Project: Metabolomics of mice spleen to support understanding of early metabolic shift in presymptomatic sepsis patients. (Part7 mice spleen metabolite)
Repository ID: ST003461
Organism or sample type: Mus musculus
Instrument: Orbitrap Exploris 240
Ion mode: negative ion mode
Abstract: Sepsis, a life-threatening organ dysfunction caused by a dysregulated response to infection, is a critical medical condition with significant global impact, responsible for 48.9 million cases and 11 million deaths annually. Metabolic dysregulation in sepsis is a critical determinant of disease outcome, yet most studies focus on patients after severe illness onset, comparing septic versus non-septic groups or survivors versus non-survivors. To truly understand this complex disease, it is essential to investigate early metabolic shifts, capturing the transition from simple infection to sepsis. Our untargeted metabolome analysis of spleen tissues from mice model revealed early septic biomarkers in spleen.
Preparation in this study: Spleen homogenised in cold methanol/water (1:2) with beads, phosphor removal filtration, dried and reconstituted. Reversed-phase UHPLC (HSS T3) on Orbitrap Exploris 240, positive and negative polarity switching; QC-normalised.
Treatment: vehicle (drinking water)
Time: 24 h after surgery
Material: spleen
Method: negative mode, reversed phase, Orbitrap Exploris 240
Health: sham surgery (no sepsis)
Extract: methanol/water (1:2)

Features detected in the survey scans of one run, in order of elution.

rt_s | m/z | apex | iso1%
3 | 347.832 | 9.8e4 | -
5 | 207.837 | 2.6e5 | -
5 | 205.840 | 2.5e5 | -
5 | 201.889 | 1.8e5 | -
5 | 161.850 | 1.4e5 | -
5 | 203.886 | 1.2e5 | -
5 | 157.899 | 1.1e5 | -
5 | 209.834 | 9.4e4 | -
5 | 102.933 | 5.2e4 | -
6 | 349.829 | 9.0e4 | -
6 | 159.897 | 5.8e4 | -
7 | 167.928 | 3.8e5 | -
7 | 169.925 | 1.2e5 | -
7 | 163.847 | 1.1e5 | -
7 | 133.907 | 1.1e5 | -
7 | 234.924 | 6.9e4 | -
7 | 122.894 | 6.1e4 | -
8 | 100.934 | 2.8e5 | -
8 | 219.952 | 6.6e4 | -
9 | 394.901 | 6.9e4 | -
9 | 150.983 | 9.9e4 | -
10 | 98.907 | 2.8e5 | -
10 | 611.718 | 6.6e4 | 33
10 | 108.989 | 5.0e4 | -
10 | 525.809 | 4.9e4 | -
11 | 348.859 | 2.5e5 | -
11 | 656.715 | 2.3e5 | 30
11 | 511.793 | 2.1e5 | 21
11 | 465.787 | 2.0e5 | -
11 | 274.859 | 8.7e4 | -
11 | 232.931 | 7.7e4 | -
11 | 654.720 | 5.5e4 | -
11 | 188.942 | 5.4e4 | -
11 | 100.953 | 4.9e4 | -
12 | 180.900 | 3.8e5 | -
12 | 326.830 | 2.5e5 | 13
12 | 136.910 | 2.4e5 | -
12 | 308.864 | 2.1e5 | -
12 | 307.856 | 2.1e5 | -
12 | 494.790 | 1.6e5 | 20
12 | 100.905 | 1.3e5 | -
12 | 482.790 | 1.1e5 | 24
12 | 362.875 | 1.1e5 | 23
12 | 330.887 | 1.0e5 | -
12 | 554.719 | 9.9e4 | 31
12 | 349.868 | 9.6e4 | -
12 | 334.864 | 7.4e4 | -
12 | 184.957 | 7.4e4 | -
12 | 138.907 | 7.3e4 | -
12 | 163.929 | 7.2e4 | -
12 | 262.858 | 6.5e4 | -
12 | 408.789 | 6.4e4 | -
12 | 252.830 | 6.2e4 | -
12 | 346.865 | 5.9e4 | -
12 | 280.869 | 5.8e4 | -
12 | 100.904 | 5.7e4 | -
12 | 203.906 | 5.2e4 | -
12 | 322.879 | 5.1e4 | -
12 | 321.872 | 4.8e4 | -
12 | 316.870 | 4.6e4 | -
12 | 144.943 | 1.5e5 | -
12 | 126.881 | 1.2e5 | -
12 | 182.897 | 1.1e5 | -
12 | 128.878 | 9.3e4 | -
12 | 188.933 | 8.1e4 | -
12 | 298.835 | 6.4e4 | -
12 | 335.862 | 6.3e4 | -
12 | 207.919 | 6.0e4 | -
12 | 92.920 | 5.3e4 | -
12 | 263.866 | 4.7e4 | -
13 | 466.792 | 8.1e4 | -
13 | 334.880 | 5.1e4 | -
14 | 197.890 | 5.0e4 | -
14 | 230.766 | 1.3e5 | -
14 | 100.905 | 9.4e4 | -
14 | 159.887 | 7.7e4 | -
14 | 416.797 | 7.5e4 | -
14 | 210.885 | 6.5e4 | -
14 | 148.919 | 6.3e4 | -
14 | 212.882 | 5.2e4 | -
14 | 562.728 | 4.6e4 | -
15 | 344.866 | 2.1e5 | -
15 | 232.764 | 1.9e5 | -
15 | 234.761 | 1.3e5 | -
15 | 178.880 | 8.4e4 | -
15 | 121.913 | 7.0e4 | -
16 | 236.759 | 5.2e4 | -
16 | 270.866 | 5.2e4 | -
18 | 159.869 | 1.3e5 | -
19 | 461.795 | 1.3e5 | -
19 | 138.860 | 7.6e4 | -
20 | 199.936 | 7.4e4 | -
21 | 112.986 | 3.7e5 | -
22 | 172.938 | 4.6e4 | -
26 | 196.941 | 1.2e5 | -
29 | 112.986 | 4.1e5 | -
29 | 315.864 | 1.1e5 | -
30 | 123.902 | 1.7e5 | -
30 | 129.936 | 1.4e5 | -
33 | 463.794 | 1.2e5 | -
34 | 221.842 | 1.1e5 | -
37 | 133.907 | 1.4e5 | -
37 | 255.822 | 5.4e4 | -
42 | 500.785 | 4.9e4 | -
45 | 189.871 | 1.5e5 | -
45 | 102.934 | 8.9e4 | -
45 | 352.853 | 8.3e4 | -
45 | 157.863 | 5.5e4 | -
45 | 309.856 | 4.5e4 | -
45 | 242.887 | 7.1e4 | -
45 | 210.879 | 6.1e4 | -
46 | 257.819 | 5.2e4 | -
49 | 141.913 | 4.9e4 | -
51 | 209.834 | 1.9e5 | -
51 | 129.867 | 1.6e5 | -
51 | 213.873 | 1.2e5 | -
51 | 148.879 | 9.3e4 | -
51 | 171.879 | 5.0e4 | -
51 | 116.929 | 2.9e5 | -
51 | 187.874 | 2.4e5 | -
51 | 163.847 | 2.3e5 | -
51 | 219.863 | 2.3e5 | -
51 | 161.850 | 2.0e5 | -
51 | 173.926 | 1.8e5 | -
51 | 85.947 | 1.4e5 | -
51 | 143.884 | 1.3e5 | -
51 | 123.878 | 1.3e5 | -
51 | 238.875 | 1.2e5 | -
51 | 293.885 | 1.1e5 | -
51 | 119.908 | 1.1e5 | -
51 | 165.844 | 9.5e4 | -
51 | 265.890 | 8.8e4 | -
51 | 145.881 | 8.7e4 | -
51 | 228.846 | 7.4e4 | -
51 | 101.934 | 6.3e4 | -
51 | 99.926 | 5.5e4 | -
51 | 130.936 | 5.1e4 | -
54 | 200.933 | 9.5e4 | -
54 | 275.919 | 8.9e4 | -
54 | 453.787 | 8.8e4 | -
54 | 161.926 | 6.2e4 | -
54 | 117.936 | 5.7e4 | -
54 | 138.860 | 5.0e4 | -
54 | 654.720 | 4.8e4 | 32
54 | 195.907 | 4.8e4 | -
55 | 163.941 | 3.5e5 | -
55 | 170.941 | 3.2e5 | -
55 | 229.874 | 3.2e5 | -
55 | 136.910 | 3.1e5 | -
55 | 239.903 | 2.9e5 | -
55 | 126.881 | 2.8e5 | -
55 | 344.866 | 2.6e5 | 13
55 | 199.899 | 2.5e5 | -
55 | 179.936 | 2.2e5 | -
55 | 153.913 | 2.1e5 | -
55 | 233.931 | 2.1e5 | -
55 | 123.902 | 2.1e5 | -
55 | 143.935 | 1.8e5 | -
55 | 223.902 | 1.8e5 | -
55 | 128.878 | 1.7e5 | -
55 | 154.947 | 1.7e5 | -
55 | 334.838 | 1.4e5 | 18
55 | 187.861 | 1.2e5 | -
55 | 164.836 | 1.2e5 | -
55 | 162.983 | 1.2e5 | -
55 | 197.940 | 1.2e5 | -
55 | 257.914 | 1.2e5 | -
55 | 226.901 | 1.1e5 | -
55 | 326.830 | 9.9e4 | 16
55 | 138.907 | 9.8e4 | -
55 | 246.965 | 8.7e4 | -
55 | 169.907 | 8.5e4 | -
55 | 498.785 | 8.1e4 | 17
55 | 193.877 | 7.8e4 | -
55 | 153.900 | 7.8e4 | -
55 | 248.887 | 7.7e4 | -
55 | 308.864 | 7.6e4 | -
55 | 189.858 | 7.6e4 | -
55 | 125.899 | 7.4e4 | -
55 | 155.910 | 7.1e4 | -
55 | 210.885 | 6.9e4 | -
55 | 220.909 | 6.8e4 | -
55 | 92.920 | 6.8e4 | -
55 | 215.926 | 6.6e4 | -
55 | 349.868 | 6.6e4 | -
55 | 205.936 | 6.5e4 | -
55 | 163.929 | 6.5e4 | -
55 | 103.920 | 6.4e4 | -
55 | 258.916 | 6.2e4 | -
55 | 149.887 | 5.8e4 | -
55 | 238.858 | 5.7e4 | -
55 | 342.871 | 5.6e4 | -
55 | 151.897 | 5.3e4 | -
55 | 212.882 | 5.2e4 | -
55 | 87.925 | 5.0e4 | -
55 | 172.938 | 4.6e4 | -
56 | 283.856 | 5.7e4 | -
56 | 195.811 | 5.5e4 | -
57 | 162.839 | 3.0e5 | -
57 | 170.871 | 2.2e5 | -
57 | 183.848 | 8.4e4 | -
57 | 142.947 | 5.4e4 | -
58 | 157.872 | 3.8e5 | -
58 | 134.988 | 3.2e5 | -
58 | 236.930 | 1.6e5 | -
58 | 133.907 | 1.6e5 | -
58 | 172.868 | 1.4e5 | -
58 | 91.912 | 1.1e5 | -
58 | 150.983 | 1.0e5 | -
58 | 152.979 | 6.9e4 | -
58 | 285.909 | 6.7e4 | -
58 | 185.845 | 5.2e4 | -
58 | 185.884 | 4.4e4 | -
58 | 160.842 | 3.2e5 | -
58 | 231.871 | 1.2e5 | -
58 | 275.880 | 5.7e4 | -
59 | 219.845 | 1.7e5 | -
59 | 248.904 | 1.0e5 | -
59 | 210.950 | 5.8e4 | -
59 | 228.960 | 4.7e4 | -
60 | 597.151 | 8.7e4 | 59
60 | 303.913 | 7.6e4 | -
60 | 237.931 | 5.5e4 | -
60 | 273.193 | 5.0e4 | -
60 | 450.841 | 5.0e4 | -
61 | 102.949 | 4.0e5 | -
61 | 402.917 | 2.9e5 | 31
61 | 304.870 | 2.6e5 | 20
61 | 294.880 | 2.3e5 | 20
61 | 302.874 | 2.2e5 | -
61 | 131.984 | 2.1e5 | -
61 | 418.891 | 1.7e5 | 31
61 | 434.867 | 1.7e5 | -
61 | 386.939 | 1.7e5 | -
61 | 320.886 | 1.6e5 | -
61 | 275.906 | 1.6e5 | -
61 | 289.949 | 1.4e5 | 19
61 | 312.903 | 1.3e5 | -
61 | 314.900 | 1.1e5 | -
61 | 387.940 | 9.4e4 | -
61 | 178.949 | 9.0e4 | -
61 | 548.849 | 8.0e4 | -
61 | 260.919 | 7.3e4 | -
61 | 110.943 | 7.2e4 | -
61 | 276.876 | 7.0e4 | -
61 | 317.886 | 6.9e4 | -
61 | 102.989 | 6.8e4 | -
61 | 340.946 | 6.7e4 | -
61 | 312.917 | 6.3e4 | -
61 | 262.930 | 5.8e4 | -
61 | 100.914 | 5.6e4 | -
61 | 307.907 | 5.3e4 | -
61 | 244.964 | 5.1e4 | -
61 | 278.874 | 4.5e4 | -
62 | 136.872 | 2.1e5 | -
62 | 134.875 | 1.6e5 | -
62 | 180.862 | 8.8e4 | -
62 | 144.904 | 7.3e4 | -
62 | 178.865 | 7.3e4 | -
62 | 566.625 | 6.9e4 | -
62 | 276.914 | 6.7e4 | -
62 | 154.933 | 6.6e4 | -
62 | 138.869 | 6.2e4 | -
62 | 274.879 | 6.2e4 | -
62 | 182.860 | 5.2e4 | -
62 | 188.894 | 4.5e4 | -
62 | 170.833 | 2.8e5 | -
62 | 172.830 | 1.7e5 | -
63 | 625.187 | 3.4e5 | -
64 | 226.966 | 1.4e5 | -
64 | 258.916 | 8.1e4 | -
65 | 130.958 | 3.6e5 | -
65 | 332.922 | 3.4e5 | -
65 | 232.130 | 3.3e5 | -
65 | 121.913 | 2.5e5 | -
65 | 327.010 | 8.9e4 | -
65 | 98.974 | 7.5e4 | -
65 | 336.016 | 5.5e4 | -
66 | 176.936 | 2.2e5 | -
66 | 202.120 | 1.6e5 | -
66 | 102.957 | 4.1e5 | -
66 | 258.038 | 3.9e5 | -
66 | 237.989 | 1.5e5 | -
66 | 289.033 | 1.3e5 | -
66 | 357.000 | 6.4e4 | -
66 | 273.038 | 6.1e4 | -
67 | 229.012 | 4.0e5 | -
67 | 171.006 | 1.9e5 | -
67 | 203.087 | 1.3e5 | -
67 | 244.963 | 1.2e5 | -
67 | 120.012 | 9.9e4 | -
67 | 138.860 | 9.3e4 | -
67 | 301.200 | 7.3e4 | -
68 | 203.799 | 3.8e5 | -
68 | 88.040 | 3.6e5 | -
68 | 129.019 | 2.8e5 | -
68 | 127.870 | 2.4e5 | -
68 | 165.844 | 1.8e5 | -
68 | 201.071 | 1.8e5 | -
68 | 87.009 | 1.5e5 | -
68 | 191.995 | 1.4e5 | -
68 | 209.030 | 1.0e5 | -
68 | 177.845 | 8.3e4 | -
68 | 99.009 | 7.3e4 | -
68 | 179.842 | 7.3e4 | -
68 | 332.021 | 6.9e4 | -
68 | 203.074 | 5.6e4 | -
68 | 255.822 | 3.2e5 | -
68 | 260.125 | 3.0e5 | -
68 | 271.827 | 2.9e5 | -
68 | 257.819 | 2.5e5 | -
68 | 113.036 | 2.5e5 | -
68 | 273.157 | 2.3e5 | -
68 | 269.938 | 2.3e5 | -
68 | 193.035 | 2.3e5 | -
68 | 384.037 | 1.8e5 | -
68 | 215.869 | 1.7e5 | -
68 | 115.004 | 1.5e5 | -
68 | 176.817 | 1.4e5 | -
68 | 217.866 | 1.2e5 | -
68 | 114.020 | 1.0e5 | -
68 | 221.984 | 9.9e4 | -
68 | 259.816 | 8.9e4 | -
68 | 348.947 | 6.2e4 | -
68 | 85.029 | 5.4e4 | -
69 | 307.073 | 4.0e5 | -
69 | 273.824 | 2.7e5 | -
69 | 432.088 | 2.5e5 | -
69 | 235.850 | 2.2e5 | -
69 | 246.146 | 2.0e5 | 22
69 | 178.815 | 1.7e5 | -
69 | 237.847 | 1.7e5 | -
69 | 111.009 | 1.3e5 | -
69 | 96.960 | 1.3e5 | -
69 | 272.958 | 1.1e5 | -
69 | 269.089 | 5.5e4 | -
70 | 175.942 | 4.2e5 | -
70 | 233.930 | 3.8e5 | -
70 | 189.940 | 3.4e5 | -
70 | 141.936 | 3.3e5 | -
70 | 186.934 | 3.2e5 | -
70 | 129.936 | 2.1e5 | -
70 | 366.109 | 2.0e5 | -
70 | 142.944 | 1.9e5 | -
70 | 221.903 | 1.7e5 | -
70 | 343.093 | 1.2e5 | -
70 | 310.941 | 1.2e5 | -
70 | 221.926 | 1.1e5 | -
70 | 158.931 | 9.7e4 | -
70 | 267.072 | 9.1e4 | -
70 | 85.947 | 8.4e4 | -
70 | 181.029 | 8.3e4 | -
70 | 183.848 | 8.3e4 | -
70 | 108.013 | 8.1e4 | -
70 | 223.900 | 6.3e4 | -
70 | 113.942 | 5.6e4 | -
70 | 176.942 | 4.5e4 | -
70 | 166.018 | 1.8e5 | -
70 | 299.919 | 1.1e5 | -
70 | 211.084 | 7.4e4 | -
70 | 174.828 | 5.2e4 | -
71 | 248.108 | 1.6e5 | -
71 | 245.089 | 1.1e5 | -
71 | 248.922 | 1.1e5 | -
71 | 285.990 | 1.0e5 | -
71 | 339.838 | 8.5e4 | -
71 | 225.897 | 6.3e4 | -
72 | 258.979 | 3.2e5 | 14
72 | 127.051 | 1.7e5 | -
72 | 316.001 | 1.6e5 | -
72 | 226.040 | 4.8e4 | -
72 | 74.025 | 4.2e5 | -
72 | 255.110 | 2.7e5 | -
72 | 124.991 | 1.4e5 | -
72 | 156.078 | 1.4e5 | -
72 | 184.073 | 1.2e5 | -
72 | 163.025 | 9.6e4 | -
72 | 298.114 | 8.3e4 | -
72 | 273.030 | 8.3e4 | -
72 | 269.995 | 7.6e4 | -
72 | 103.004 | 7.1e4 | -
72 | 217.976 | 6.4e4 | -
73 | 282.121 | 1.0e5 | -
73 | 296.038 | 8.0e4 | -
73 | 118.993 | 6.9e4 | -
73 | 174.102 | 6.4e4 | -
73 | 251.079 | 6.3e4 | -
73 | 295.065 | 6.0e4 | -
73 | 75.009 | 5.3e4 | -
73 | 272.000 | 4.6e4 | -
73 | 381.111 | 4.4e4 | -
74 | 403.149 | 4.1e5 | -
74 | 151.077 | 3.6e5 | -
74 | 245.971 | 2.7e5 | -
74 | 189.946 | 2.0e5 | -
74 | 253.050 | 1.7e5 | -
74 | 152.996 | 1.6e5 | -
74 | 353.090 | 1.1e5 | -
74 | 129.019 | 8.5e4 | -
74 | 315.081 | 7.7e4 | -
